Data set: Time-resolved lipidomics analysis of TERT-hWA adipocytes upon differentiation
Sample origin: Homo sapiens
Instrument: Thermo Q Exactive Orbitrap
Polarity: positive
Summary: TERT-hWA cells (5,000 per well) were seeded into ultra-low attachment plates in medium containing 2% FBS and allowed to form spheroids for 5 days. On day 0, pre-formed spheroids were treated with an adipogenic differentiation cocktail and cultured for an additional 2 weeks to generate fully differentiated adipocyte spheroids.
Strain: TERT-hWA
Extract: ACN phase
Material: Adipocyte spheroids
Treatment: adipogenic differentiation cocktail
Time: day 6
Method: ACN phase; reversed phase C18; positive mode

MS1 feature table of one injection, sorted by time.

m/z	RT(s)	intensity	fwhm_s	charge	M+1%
294.264	1067	3.8e4	22	-	-
538.164	1070	4.8e4	99	-	-
479.394	1070	4.3e4	35	-	-
672.526	1070	4.2e4	64	-	-
305.172	1070	3.8e4	24	-	-
439.873	1070	3.6e4	27	-	-
399.200	1072	4.4e4	56	-	-
284.186	1072	4.2e4	22	-	-
311.221	1075	4.5e4	53	-	-
384.347	1077	4.6e4	107	-	-
601.472	1077	4.1e4	27	-	-
536.879	1080	4.4e4	59	-	-
896.798	1083	1.1e5	877	-	-
364.234	1083	6.4e4	585	-	-
310.201	1083	5.3e4	125	-	-
315.150	1083	5.2e4	40	-	-
888.767	1083	4.9e4	51	-	-
369.298	1083	4.4e4	64	-	-
286.274	1083	4.3e4	165	-	-
365.346	1083	3.9e4	27	-	-
628.194	1083	3.7e4	24	-	-
470.812	1088	5.7e4	189	-	-
845.800	1088	4.5e4	128	-	-
279.180	1088	4.5e4	51	-	-
536.803	1091	5.1e4	13	-	-
379.253	1091	4.7e4	77	-	-
350.218	1093	4.5e4	69	-	-
582.863	1093	4.2e4	16	-	-
665.461	1093	4.0e4	29	-	-
556.944	1093	3.9e4	35	-	-
322.295	1096	4.3e4	130	-	-
688.521	1096	4.0e4	35	-	-
286.165	1096	4.0e4	29	-	-
828.810	1099	1.5e5	901	-	-
803.544	1099	5.0e4	168	-	-
321.206	1099	4.4e4	120	-	-
432.919	1099	4.2e4	13	-	-
326.254	1101	5.3e4	56	-	-
271.227	1101	4.9e4	80	-	-
353.157	1101	4.9e4	155	-	-
420.260	1101	4.6e4	93	-	-
464.294	1104	4.1e4	24	-	-
625.850	1104	4.0e4	45	-	-
389.346	1107	5.1e4	242	-	-
328.248	1107	4.8e4	131	-	-
274.189	1107	4.5e4	120	-	-
544.892	1107	4.0e4	24	-	-
703.868	1107	3.3e4	16	-	-
641.838	1109	9.4e4	924	-	-
289.141	1109	4.1e4	21	-	-
380.228	1109	3.7e4	19	-	-
332.916	1112	5.6e4	630	-	-
468.890	1112	4.6e4	130	-	-
693.837	1112	4.1e4	19	-	-
514.876	1117	6.4e4	884	-	-
631.809	1117	3.9e4	43	-	-
271.033	1120	7.6e4	768	-	-
431.239	1120	3.9e4	19	-	-
431.918	1123	1.1e5	941	-	-
295.190	1123	4.6e4	45	-	-
489.877	1123	4.4e4	77	-	-
463.131	1123	4.0e4	50	-	-
585.477	1123	4.0e4	21	-	-
260.194	1125	5.8e4	357	-	-
327.382	1125	5.3e4	66	-	-
638.656	1125	3.7e4	16	-	-
391.258	1125	3.3e4	29	-	-
341.267	1128	4.4e4	16	-	-
954.756	1131	4.6e4	58	-	-
659.514	1131	4.2e4	35	-	-
688.522	1131	3.9e4	29	-	-
432.919	1133	4.3e4	24	-	-
319.284	1136	3.9e4	72	-	-
384.347	1139	5.4e4	24	-	-
563.371	1139	4.3e4	21	-	-
385.292	1139	4.0e4	35	-	-
283.973	1139	4.0e4	37	-	-
628.194	1139	3.9e4	35	-	-
536.803	1141	4.8e4	40	-	-
906.827	1144	1.0e5	755	-	-
271.227	1144	5.1e4	135	-	-
353.157	1144	5.1e4	96	-	-
381.341	1147	4.9e4	149	-	-
290.867	1147	4.4e4	93	-	-
536.878	1147	3.9e4	40	-	-
351.178	1149	5.7e4	85	-	-
582.863	1149	4.5e4	48	-	-
368.425	1149	3.9e4	29	-	-
274.171	1152	5.7e4	296	-	-
348.202	1152	4.6e4	42	-	-
888.767	1152	4.2e4	19	-	-
672.526	1152	4.2e4	19	-	-
286.165	1152	4.0e4	32	-	-
369.298	1152	3.8e4	27	-	-
441.211	1155	4.2e4	24	-	-
315.150	1157	5.0e4	56	-	-
638.656	1160	4.5e4	19	-	-
318.119	1163	3.7e4	35	-	-
300.114	1165	5.1e4	202	-	-
392.229	1165	4.5e4	21	-	-
439.872	1165	4.3e4	21	-	-
504.861	1165	4.0e4	16	-	-
306.264	1165	3.7e4	16	-	-
305.172	1165	3.4e4	16	-	-
269.074	1170	6.6e4	1006	-	-
431.239	1170	4.6e4	19	-	-
374.327	1170	3.8e4	27	-	-
693.837	1170	3.8e4	29	-	-
964.786	1173	7.8e4	813	-	-
399.178	1173	6.9e4	872	-	-
427.246	1173	6.8e4	478	-	-
296.207	1173	5.2e4	19	-	-
273.139	1173	4.8e4	53	-	-
284.186	1173	4.4e4	24	-	-
274.189	1173	4.4e4	35	-	-
301.163	1173	4.0e4	29	-	-
538.800	1176	4.6e4	112	-	-
289.178	1176	4.4e4	82	-	-
321.240	1176	4.4e4	37	-	-
638.657	1178	5.5e4	19	-	-
631.809	1178	4.1e4	37	-	-
384.347	1178	3.9e4	24	-	-
903.742	1181	1.0e5	16	1	82
898.789	1181	1.0e5	24	-	-
700.628	1181	1.0e5	19	-	-
846.756	1181	5.5e4	16	-	-
544.892	1181	4.5e4	32	-	-
344.035	1181	4.0e4	29	-	-
393.288	1184	7.4e4	175	-	-
274.171	1184	5.7e4	32	-	-
326.254	1184	5.2e4	133	-	-
330.264	1184	4.9e4	93	-	-
288.225	1184	4.7e4	53	-	-
322.296	1184	3.8e4	32	-	-
872.771	1186	1.1e5	29	1	55
322.223	1186	5.4e4	151	-	-
448.351	1186	5.3e4	218	-	-
283.175	1186	4.6e4	157	-	-
555.177	1186	4.5e4	37	-	-
877.726	1189	1.1e5	29	1	69
462.147	1189	6.8e4	170	-	-
285.965	1189	4.9e4	40	-	-
464.294	1189	4.5e4	29	-	-
954.756	1189	4.5e4	45	-	-
399.200	1189	4.3e4	11	-	-
585.477	1189	3.8e4	21	-	-
694.833	1192	9.1e4	914	-	-
752.791	1192	7.4e4	829	-	-
379.253	1197	5.1e4	40	-	-
344.186	1197	4.6e4	56	-	-
291.193	1197	4.5e4	16	-	-
339.178	1197	4.2e4	85	-	-
304.212	1200	5.2e4	601	-	-
369.298	1200	5.1e4	48	-	-
327.382	1200	4.9e4	24	-	-
305.172	1200	4.8e4	16	-	-
296.207	1202	3.9e4	13	-	-
315.150	1202	3.7e4	37	-	-
820.779	1205	6.1e4	397	-	-
338.232	1205	5.2e4	112	-	-
628.194	1205	4.7e4	58	-	-
267.232	1205	3.6e4	19	-	-
350.218	1210	4.9e4	53	-	-
368.292	1210	4.7e4	135	-	-
693.837	1210	4.3e4	53	-	-
750.559	1213	5.0e4	50	-	-
427.246	1216	6.1e4	332	-	-
606.788	1216	4.3e4	24	-	-
364.931	1218	4.0e4	21	-	-
355.173	1221	4.4e4	21	-	-
556.944	1224	4.9e4	77	-	-
392.229	1224	4.8e4	21	-	-
289.177	1224	4.8e4	48	-	-
298.246	1224	4.6e4	146	-	-
305.245	1226	7.4e4	774	-	-
310.913	1226	6.8e4	760	-	-
470.812	1226	5.4e4	173	-	-
463.131	1226	4.9e4	29	-	-
604.791	1226	4.6e4	69	-	-
336.238	1226	4.1e4	19	-	-
446.888	1229	8.3e4	917	-	-
567.893	1229	7.4e4	842	-	-
322.295	1229	4.3e4	42	-	-
750.794	1232	1.1e5	911	-	-
489.877	1232	6.0e4	127	-	-
432.919	1232	5.2e4	64	-	-
555.177	1232	4.5e4	37	-	-
833.243	1232	4.2e4	27	-	-
378.901	1234	9.1e4	949	-	-
431.239	1234	4.7e4	37	-	-
267.269	1234	4.4e4	29	-	-
563.822	1234	4.4e4	21	-	-
253.105	1234	4.2e4	27	-	-
651.867	1237	1.0e5	890	-	-
762.821	1237	8.0e4	922	-	-
854.730	1237	6.6e4	32	-	-
848.770	1239	1.2e5	32	-	-
625.850	1239	4.6e4	104	-	-
898.796	1239	4.4e4	35	-	-
341.267	1239	4.1e4	24	-	-
295.190	1239	4.0e4	53	-	-
391.258	1239	3.6e4	58	-	-
886.769	1242	6.5e4	391	-	-
429.319	1242	5.9e4	74	-	-
321.206	1242	4.9e4	80	-	-
803.544	1242	4.9e4	19	-	-
392.228	1242	4.2e4	19	-	-
306.943	1242	4.1e4	24	-	-
318.228	1242	3.9e4	37	-	-
895.716	1245	8.6e4	11	-	-
346.032	1247	5.3e4	276	-	-
855.830	1247	4.9e4	127	-	-
822.753	1247	4.0e4	16	-	-
974.815	1250	7.7e4	757	-	-
381.341	1250	6.0e4	40	-	-
441.211	1250	4.9e4	48	-	-
379.253	1250	4.4e4	32	-	-
563.371	1250	4.2e4	21	-	-
735.540	1253	1.2e5	16	1	55
853.726	1253	9.7e4	35	-	-
344.035	1253	5.7e4	406	-	-
468.891	1253	4.6e4	19	-	-
353.194	1255	5.0e4	24	-	-
439.872	1255	5.0e4	88	-	-
291.194	1255	4.7e4	21	-	-
701.408	1255	4.6e4	45	-	-
615.580	1258	4.1e4	19	-	-
796.740	1261	7.1e4	21	-	-
283.175	1261	4.8e4	24	-	-
638.657	1261	4.6e4	16	-	-
267.269	1261	4.6e4	21	-	-
371.885	1261	4.4e4	16	-	-
801.695	1263	6.7e4	13	-	-
538.800	1263	5.4e4	66	-	-
304.212	1263	5.2e4	21	-	-
665.461	1263	5.0e4	83	-	-
322.223	1263	4.7e4	42	-	-
400.297	1263	4.6e4	45	-	-
601.472	1263	4.3e4	29	-	-
606.788	1263	4.2e4	24	-	-
463.132	1263	3.9e4	21	-	-
628.194	1266	4.9e4	48	-	-
402.358	1269	5.5e4	487	-	-
385.293	1269	4.6e4	35	-	-
369.297	1269	4.4e4	34	-	-
631.809	1269	4.3e4	37	-	-
268.212	1271	1.1e5	1131	-	-
328.248	1271	5.2e4	157	-	-
319.284	1274	5.3e4	56	-	-
279.180	1274	5.0e4	167	-	-
267.232	1274	4.6e4	53	-	-
384.347	1274	4.1e4	19	-	-
257.211	1274	4.1e4	40	-	-
626.213	1277	5.8e4	112	-	-
274.171	1277	5.5e4	96	-	-
487.361	1277	4.8e4	21	-	-
295.190	1277	4.7e4	16	-	-
400.903	1277	4.3e4	24	-	-
432.919	1277	3.9e4	24	-	-
311.221	1279	5.3e4	234	-	-
283.973	1279	4.5e4	16	-	-
263.163	1279	4.4e4	37	-	-
301.163	1282	5.0e4	35	-	-
252.217	1285	5.3e4	119	-	-
845.800	1285	4.7e4	40	-	-
538.147	1285	4.7e4	24	-	-
613.184	1285	4.7e4	67	-	-
374.327	1285	4.0e4	16	-	-
601.472	1287	4.7e4	16	-	-
431.239	1287	4.0e4	35	-	-
923.746	1290	6.3e4	24	-	-
274.188	1290	5.5e4	202	-	-
289.177	1290	5.0e4	98	-	-
348.202	1290	5.0e4	48	-	-
300.254	1290	4.9e4	236	-	-
273.139	1290	4.7e4	93	-	-
563.371	1290	4.7e4	45	-	-
810.752	1293	6.3e4	93	-	-
468.815	1293	5.9e4	651	-	-
306.944	1293	4.9e4	29	-	-
322.295	1293	4.7e4	67	-	-
954.757	1293	4.5e4	27	-	-
379.253	1293	4.4e4	24	-	-
300.181	1298	5.4e4	745	-	-
368.292	1298	5.3e4	141	-	-
672.526	1298	4.8e4	117	-	-
261.131	1301	6.1e4	620	-	-
897.731	1301	6.0e4	13	-	-
276.181	1303	5.9e4	196	-	-
538.164	1303	5.8e4	191	-	-
750.559	1303	4.9e4	45	-	-
377.269	1303	4.0e4	56	-	-
400.233	1306	6.8e4	314	-	-
787.842	1306	6.6e4	786	-	-
265.105	1306	5.2e4	130	-	-
381.341	1306	4.8e4	27	-	-
499.905	1309	9.5e4	882	-	-
252.051	1309	4.1e4	24	-	-
850.786	1311	1.2e5	19	1	71
855.742	1311	1.1e5	16	1	57
635.880	1311	6.0e4	330	-	-
463.131	1311	5.4e4	43	-	-
555.177	1311	4.6e4	16	-	-
392.229	1311	4.5e4	24	-	-
604.790	1311	4.1e4	24	-	-
638.656	1311	3.9e4	16	-	-
279.193	1314	4.4e4	48	-	-
306.242	1317	4.8e4	48	-	-
407.279	1317	4.7e4	69	-	-
845.801	1319	5.5e4	29	-	-
420.260	1325	5.0e4	162	-	-
288.225	1325	4.9e4	45	-	-
421.889	1325	4.8e4	19	-	-
286.274	1325	4.1e4	24	-	-
409.272	1325	4.0e4	19	-	-
824.768	1327	5.5e4	19	-	-
1032.773	1327	5.1e4	45	-	-
252.217	1327	4.8e4	29	-	-
709.826	1330	8.0e4	887	-	-
750.559	1330	5.7e4	32	-	-
560.424	1330	4.7e4	19	-	-
291.157	1330	4.7e4	37	-	-
563.822	1333	5.3e4	32	-	-
693.836	1333	4.5e4	29	-	-
327.382	1335	5.8e4	114	-	-
777.813	1338	6.8e4	837	-	-
612.879	1338	4.7e4	11	-	-
291.193	1338	4.4e4	59	-	-
318.119	1338	4.4e4	24	-	-
682.807	1341	1.2e5	916	-	-
616.816	1341	9.9e4	924	-	-
429.319	1341	6.5e4	50	-	-
379.253	1341	4.8e4	19	-	-
384.347	1341	3.9e4	24	-	-
355.281	1343	6.9e4	589	-	-
601.472	1343	4.9e4	72	-	-
276.144	1343	4.8e4	29	-	-
267.269	1343	4.3e4	35	-	-
279.180	1346	5.7e4	266	-	-
709.516	1346	4.6e4	40	-	-
470.812	1349	5.7e4	181	-	-
625.849	1349	4.4e4	16	-	-
274.171	1351	5.7e4	80	-	-
357.204	1351	5.3e4	64	-	-
371.885	1351	4.1e4	24	-	-
330.264	1354	5.0e4	45	-	-
263.163	1354	4.5e4	21	-	-
400.297	1357	5.2e4	21	-	-
421.889	1357	5.0e4	101	-	-
665.461	1362	5.3e4	21	-	-
355.173	1362	4.4e4	27	-	-
297.279	1362	4.3e4	48	-	-
558.858	1367	1.5e5	967	-	-
719.855	1367	7.8e4	853	-	-
462.147	1367	6.6e4	175	-	-
326.254	1367	6.0e4	85	-	-
322.223	1367	5.5e4	59	-	-
258.207	1367	5.2e4	61	-	-
514.876	1367	5.2e4	141	-	-
307.152	1367	5.0e4	19	-	-
288.225	1367	4.8e4	40	-	-
556.944	1370	5.5e4	133	-	-
606.787	1370	4.7e4	114	-	-
463.131	1370	4.5e4	45	-	-
909.789	1372	7.7e4	34	-	-
904.833	1372	7.7e4	37	-	-
538.800	1372	5.8e4	194	-	-
319.284	1372	5.2e4	101	-	-
563.822	1372	5.0e4	24	-	-
252.051	1372	4.5e4	37	-	-
684.804	1378	8.6e4	911	-	-
352.234	1378	5.6e4	218	-	-
329.230	1378	5.3e4	66	-	-
855.829	1378	4.8e4	27	-	-
281.211	1378	4.5e4	27	-	-
659.513	1378	4.2e4	24	-	-
349.237	1378	4.1e4	11	-	-
820.778	1380	6.3e4	202	-	-
672.526	1380	5.8e4	24	-	-
341.094	1380	4.7e4	58	-	-
594.602	1380	4.2e4	37	-	-
555.177	1383	4.4e4	27	-	-
833.243	1386	5.9e4	16	-	-
283.973	1386	4.7e4	21	-	-
344.186	1388	5.0e4	61	-	-
368.883	1388	4.4e4	29	-	-
563.371	1391	5.2e4	85	-	-
635.880	1391	4.9e4	45	-	-
341.267	1394	5.0e4	77	-	-
263.082	1394	5.0e4	48	-	-
252.217	1394	4.7e4	64	-	-
273.139	1396	5.5e4	125	-	-
818.782	1399	8.5e4	842	-	-
468.815	1399	5.9e4	58	-	-
830.808	1399	5.7e4	207	-	-
381.341	1399	5.7e4	308	-	-
456.230	1399	5.3e4	64	-	-
300.114	1399	5.0e4	37	-	-
310.200	1402	6.5e4	213	-	-
613.184	1402	5.7e4	69	-	-
